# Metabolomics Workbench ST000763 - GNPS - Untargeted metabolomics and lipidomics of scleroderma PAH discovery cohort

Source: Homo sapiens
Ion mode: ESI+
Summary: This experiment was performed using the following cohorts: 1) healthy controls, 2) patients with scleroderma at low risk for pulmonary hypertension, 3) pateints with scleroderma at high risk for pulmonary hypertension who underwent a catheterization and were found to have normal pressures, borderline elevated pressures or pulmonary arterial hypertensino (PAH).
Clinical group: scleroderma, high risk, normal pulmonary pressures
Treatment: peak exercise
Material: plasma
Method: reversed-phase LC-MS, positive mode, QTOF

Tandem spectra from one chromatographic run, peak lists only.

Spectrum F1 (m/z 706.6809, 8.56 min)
    [59.0628,9]
    [100.1129,1]
    [161.1304,1]
    [184.0757,1]
    [262.2554,1]
    [266.2845,1]
    [267.2865,1]
    [333.2831,1]
    [339.2885,1]
    [367.3319,1]
    [385.3466,8]
    [407.3196,1]
    [409.3260,1]
    [519.4290,1]
    [547.4681,1]
    [573.4877,1]
    [588.5880,1]
    [589.6049,1]
    [589.6320,1]
    [606.6163,2]
    [606.6436,1]
    [607.6229,13]
    [612.6257,1]
    [629.5381,2]
    [630.6088,2]
    [633.6161,1]
    [647.5506,1]
    [648.6167,1]
    [671.5444,1]
    [671.5876,2]
    [689.5818,1]
    [706.6795,100]

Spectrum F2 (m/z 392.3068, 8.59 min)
    [57.0725,3]
    [71.0874,3]
    [114.1388,2]
    [149.0225,100]
    [150.0256,51]
    [167.0319,13]
    [168.0366,9]
    [261.1484,2]
    [271.9394,3]
    [279.1590,4]
    [280.1609,8]
    [331.9511,2]

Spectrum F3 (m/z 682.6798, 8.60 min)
    [59.0624,7]
    [264.2695,16]
    [265.2709,15]
    [282.2782,2]
    [369.3582,3]
    [563.5446,2]
    [600.6053,2]
    [601.6035,6]
    [601.6234,3]
    [609.3918,2]
    [618.6191,8]
    [619.6190,100]
    [624.6304,3]
    [637.6335,32]
    [647.6010,6]
    [665.4647,7]
    [682.6815,95]

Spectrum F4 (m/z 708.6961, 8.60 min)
    [59.0625,8]
    [73.0786,2]
    [88.1171,1]
    [100.1108,2]
    [237.2178,1]
    [264.2674,5]
    [265.2641,1]
    [279.2906,1]
    [368.3437,2]
    [369.3487,3]
    [385.3467,2]
    [386.3491,5]
    [387.3549,1]
    [410.3627,1]
    [463.3679,1]
    [495.2727,2]
    [551.3132,1]
    [551.3272,2]
    [593.5577,3]
    [607.4044,6]
    [631.5415,1]
    [642.6403,1]
    [644.6580,1]
    [645.6327,14]
    [645.6562,3]
    [649.5459,3]
    [650.6403,2]
    [663.4357,3]
    [663.4527,5]
    [663.6467,9]
    [673.5773,12]
    [691.4809,3]
    [691.5718,1]
    [691.6015,3]
    [708.6972,100]

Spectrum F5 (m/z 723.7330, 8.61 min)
    [88.1134,29]
    [264.2679,11]
    [282.2768,2]
    [369.3535,5]
    [370.3574,5]
    [588.6037,2]
    [600.6086,5]
    [606.6157,6]
    [618.6184,58]
    [624.6259,19]
    [636.6263,24]
    [723.7327,100]

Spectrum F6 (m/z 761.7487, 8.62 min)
    [184.0729,12]
    [264.2679,10]
    [278.2866,5]
    [626.6216,8]
    [644.6317,100]
    [662.6423,35]
    [761.7488,27]

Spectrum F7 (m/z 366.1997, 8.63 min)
    [84.0815,3]
    [88.0807,4]
    [88.1133,40]
    [100.1151,3]
    [101.0633,2]
    [127.0884,2]
    [149.0237,2]
    [180.0800,2]
    [181.0602,3]
    [195.1242,2]
    [201.0491,14]
    [212.1347,3]
    [223.1036,9]
    [264.1239,3]
    [265.1354,3]
    [279.0922,100]
    [282.1774,9]
    [283.1384,3]
    [324.1857,4]
    [331.2596,4]

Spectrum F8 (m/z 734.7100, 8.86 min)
    [184.0720,5]
    [268.3001,6]
    [269.3036,4]
    [437.3622,5]
    [439.3809,3]
    [463.3780,3]
    [517.4255,7]
    [573.4879,2]
    [615.6259,3]
    [616.6407,2]
    [617.6415,16]
    [632.6296,3]
    [633.6374,16]
    [634.6459,14]
    [635.6508,100]

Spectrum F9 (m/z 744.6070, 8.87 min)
    [161.1286,6]
    [184.0735,67]
    [281.1931,6]
    [308.2942,29]
    [310.3113,62]
    [337.2739,55]
    [339.2874,26]
    [369.3492,16]
    [445.3253,5]
    [471.3383,12]
    [473.3619,27]
    [499.3759,5]
    [501.3922,19]
    [521.4565,100]
    [599.5017,4]
    [603.5305,37]
    [629.5228,4]
    [629.5612,5]
    [645.5731,4]
    [645.6027,7]
    [656.6530,4]
    [691.5040,10]
    [709.5047,8]
    [726.5356,9]
    [727.5481,17]
    [727.6521,10]

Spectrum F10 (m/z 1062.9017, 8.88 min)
    [310.3092,3]
    [413.2679,9]
    [638.5531,2]
    [672.6249,100]
    [1045.8350,13]
    [1062.8895,85]

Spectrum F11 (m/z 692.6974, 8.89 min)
    [59.0624,6]
    [59.0690,2]
    [88.1159,1]
    [184.0698,1]
    [307.2567,1]
    [307.2694,1]
    [307.2834,1]
    [310.3157,1]
    [311.2556,1]
    [339.2830,12]
    [368.4010,1]
    [369.3430,1]
    [393.3321,9]
    [393.3567,1]
    [593.5811,1]
    [593.6063,5]
    [632.6232,1]
    [634.6548,4]
    [647.4533,3]
    [657.5776,21]
    [674.6494,9]
    [675.5852,3]
    [675.6517,2]
    [692.6994,100]

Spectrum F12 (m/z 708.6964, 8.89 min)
    [59.0633,10]
    [264.2669,1]
    [369.3535,1]
    [385.3515,1]
    [409.3300,1]
    [411.3468,2]
    [435.3455,2]
    [437.3602,1]
    [467.4030,1]
    [521.4651,1]
    [549.4881,3]
    [575.4921,1]
    [591.6234,1]
    [608.6382,1]
    [609.6368,5]
    [632.6340,3]
    [650.6349,1]
    [663.4472,1]
    [673.6006,1]
    [673.6262,1]
    [706.4391,1]
    [708.6953,100]

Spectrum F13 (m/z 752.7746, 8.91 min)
    [88.1129,15]
    [89.1162,2]
    [100.1125,2]
    [102.1287,2]
    [264.2696,1]
    [278.2813,2]
    [279.2906,2]
    [361.2738,2]
    [617.6451,1]
    [629.6438,2]
    [634.6437,6]
    [635.6498,27]
    [646.6489,4]
    [647.6525,26]
    [652.6606,10]
    [653.6612,61]
    [665.6680,9]
    [711.3766,20]
    [712.3663,2]
    [734.7056,2]
    [752.7645,100]

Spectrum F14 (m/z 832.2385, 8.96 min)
    [147.0652,1]
    [184.0727,7]
    [185.0765,1]
    [207.0318,1]
    [221.0836,3]
    [267.0001,1]
    [281.0505,5]
    [295.1042,1]
    [341.0151,2]
    [355.0701,18]
    [369.1207,1]
    [400.9823,1]
    [415.0359,2]
    [429.0887,3]
    [489.0457,1]
    [503.1066,3]
    [577.1222,2]
    [599.5011,1]
    [600.5035,1]
    [627.5330,1]
    [649.5162,4]
    [686.6381,1]
    [687.6548,1]
    [772.6078,3]
    [773.5089,6]
    [815.2135,1]
    [829.5731,1]
    [832.2335,100]

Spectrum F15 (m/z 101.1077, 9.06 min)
    [53.0422,2]
    [55.0575,54]
    [56.0610,85]
    [59.0633,52]
    [60.0478,14]
    [83.0875,13]
    [84.0908,100]

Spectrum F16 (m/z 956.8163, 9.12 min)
    [59.0626,1]
    [88.1128,4]
    [100.1116,1]
    [429.3750,2]
    [577.5168,1]
    [603.5360,5]
    [605.5422,1]
    [611.4626,3]
    [621.4861,3]
    [637.4911,1]
    [639.4939,1]
    [641.5104,1]
    [645.4849,5]
    [647.5031,16]
    [657.5078,1]
    [659.4695,1]
    [898.7298,1]
    [921.7542,2]
    [939.7057,6]
    [953.7675,1]
    [956.8114,100]

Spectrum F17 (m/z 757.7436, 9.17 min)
    [55.0573,3]
    [83.0869,9]
    [100.1126,82]
    [337.2399,3]
    [338.2435,2]
    [697.5881,8]
    [755.3235,3]
    [757.7406,100]

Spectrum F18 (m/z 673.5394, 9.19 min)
    [358.3396,14]
    [370.3582,3]
    [371.3616,2]
    [638.6146,100]
    [656.6197,3]

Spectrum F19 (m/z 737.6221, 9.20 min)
    [59.0632,21]
    [100.1118,10]
    [263.2382,9]
    [431.2855,17]
    [432.2847,13]
    [437.3621,34]
    [438.3663,30]
    [439.3777,78]
    [440.3806,99]
    [463.3745,43]
    [464.3808,64]
    [465.3836,9]
    [466.3932,10]
    [468.4274,10]
    [492.4095,24]
    [493.4391,13]
    [494.4286,13]
    [519.4401,32]
    [520.4417,100]
    [521.4503,8]
    [522.4529,13]
    [547.4765,9]
    [548.4757,21]
    [550.4880,21]
    [575.4872,8]
    [575.5106,12]
    [576.5027,78]
    [579.5321,30]
    [604.5298,8]
    [636.6576,11]
    [637.6682,15]
    [638.6687,48]
    [660.6552,14]
    [684.5522,10]
    [702.5682,43]
    [720.5983,8]

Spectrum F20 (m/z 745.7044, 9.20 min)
    [70.0678,1]
    [88.0767,21]
    [88.1129,13]
    [184.0741,1]
    [604.5239,1]
    [646.6103,1]
    [687.5684,1]
    [745.7090,100]

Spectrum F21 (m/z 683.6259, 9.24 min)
    [109.0942,1]
    [147.1152,1]
    [219.2087,1]
    [315.1961,1]
    [367.3368,5]
    [368.3261,2]
    [368.3410,6]
    [369.3513,11]
    [370.3523,17]
    [385.3498,3]
    [386.3502,4]
    [579.5397,3]
    [638.6696,4]
    [641.6238,2]
    [648.5826,6]
    [648.6169,1]
    [665.6094,1]
    [665.6395,1]
    [666.4563,1]
    [666.5793,1]
    [683.6252,100]

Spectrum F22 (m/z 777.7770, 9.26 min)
    [264.2679,13]
    [282.2789,2]
    [642.6525,9]
    [660.6643,100]
    [672.6713,3]
    [678.6745,33]
    [777.7780,37]

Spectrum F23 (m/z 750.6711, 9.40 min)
    [88.0759,2]
    [88.1127,18]
    [339.2830,2]
    [451.3752,8]
    [451.4008,3]
    [477.3925,21]
    [479.4081,14]
    [493.4259,3]
    [494.4957,2]
    [505.4236,9]
    [521.4569,5]
    [522.5156,3]
    [549.4860,100]
    [550.5499,4]
    [563.4973,3]
    [633.6681,2]
    [650.6767,3]
    [651.6772,8]
    [651.7060,2]
    [715.6517,3]
    [732.7131,2]
    [748.2971,2]

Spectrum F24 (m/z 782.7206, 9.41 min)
    [88.0763,5]
    [88.1127,19]
    [184.0726,100]
    [551.5032,13]
    [599.4886,10]
    [723.4875,9]
    [747.6297,6]

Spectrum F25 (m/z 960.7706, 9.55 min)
    [88.1127,1]
    [339.2868,1]
    [613.4827,2]
    [615.4974,3]
    [623.4952,2]
    [625.5183,5]
    [639.4933,2]
    [647.5007,6]
    [649.5170,36]
    [651.5356,2]
    [925.7332,1]
    [925.7778,2]
    [943.7354,13]
    [960.7651,100]

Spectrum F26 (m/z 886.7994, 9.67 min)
    [573.4865,4]
    [575.5009,100]
    [577.5155,7]
    [589.4800,4]
    [599.5010,3]
    [603.5308,2]
    [613.4816,7]
    [851.7116,3]
    [869.7216,36]

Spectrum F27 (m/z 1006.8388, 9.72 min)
    [88.1119,2]
    [100.1133,1]
    [429.3654,2]
    [429.3809,2]
    [445.3797,1]
    [599.5050,1]
    [621.4037,1]
    [848.6602,1]
    [848.6867,3]
    [875.7434,1]
    [921.6924,1]
    [923.7391,1]
    [924.7117,19]
    [948.6735,1]
    [948.7093,5]
    [948.7404,1]
    [953.6394,1]
    [989.7811,1]
    [989.8404,4]
    [989.8709,1]
    [1003.5530,1]
    [1006.8298,100]

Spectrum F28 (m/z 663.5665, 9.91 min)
    [137.1289,2]
    [147.1185,2]
    [149.1332,3]
    [155.0696,2]
    [161.1277,2]
    [175.1467,3]
    [189.1595,2]
    [233.2357,3]
    [241.1903,2]
    [273.2606,4]
    [277.2141,2]
    [287.2791,3]
    [295.2202,9]
    [369.3497,100]
    [439.2079,5]
    [495.2697,13]
    [551.3209,4]
    [551.3384,3]
    [576.4156,3]
    [607.3783,10]
    [607.4061,4]
    [663.5718,62]

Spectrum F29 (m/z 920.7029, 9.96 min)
    [121.1008,2]
    [133.1003,2]
    [163.1477,2]
    [175.1479,2]
    [201.1630,5]
    [203.1784,6]
    [243.2099,3]
    [245.2262,2]
    [261.2209,3]
    [263.2354,3]
    [265.2514,3]
    [267.2103,6]
    [269.2253,7]
    [285.2206,9]
    [287.2369,9]
    [313.2612,4]
    [335.2577,4]
    [337.2733,17]
    [339.2886,17]
    [573.4865,21]
    [575.5016,10]
    [597.4863,15]
    [599.5010,95]
    [601.5159,100]
    [621.4862,50]
    [623.5013,63]
    [625.5170,44]
    [647.5020,11]
    [649.5162,7]
    [885.7335,9]
    [903.7415,80]
    [917.8260,6]

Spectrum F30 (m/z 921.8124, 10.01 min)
    [293.2258,4]
    [294.2290,2]
    [311.2370,8]
    [312.2395,5]
    [313.2731,4]
    [314.2745,2]
    [337.2736,3]
    [339.2890,2]
    [573.4847,3]
    [574.4888,5]
    [575.5012,51]
    [576.5056,100]
    [598.4888,3]
    [599.5027,9]
    [600.5053,16]
    [601.5162,4]
    [602.5213,7]
    [621.4847,4]
    [622.4903,8]
    [623.5027,12]
    [624.5053,26]
    [625.5164,3]
    [626.5215,6]
    [647.5025,13]
    [648.5049,28]
    [649.5151,3]
    [650.5209,6]
    [886.7339,3]
    [904.7443,36]
    [918.8222,3]
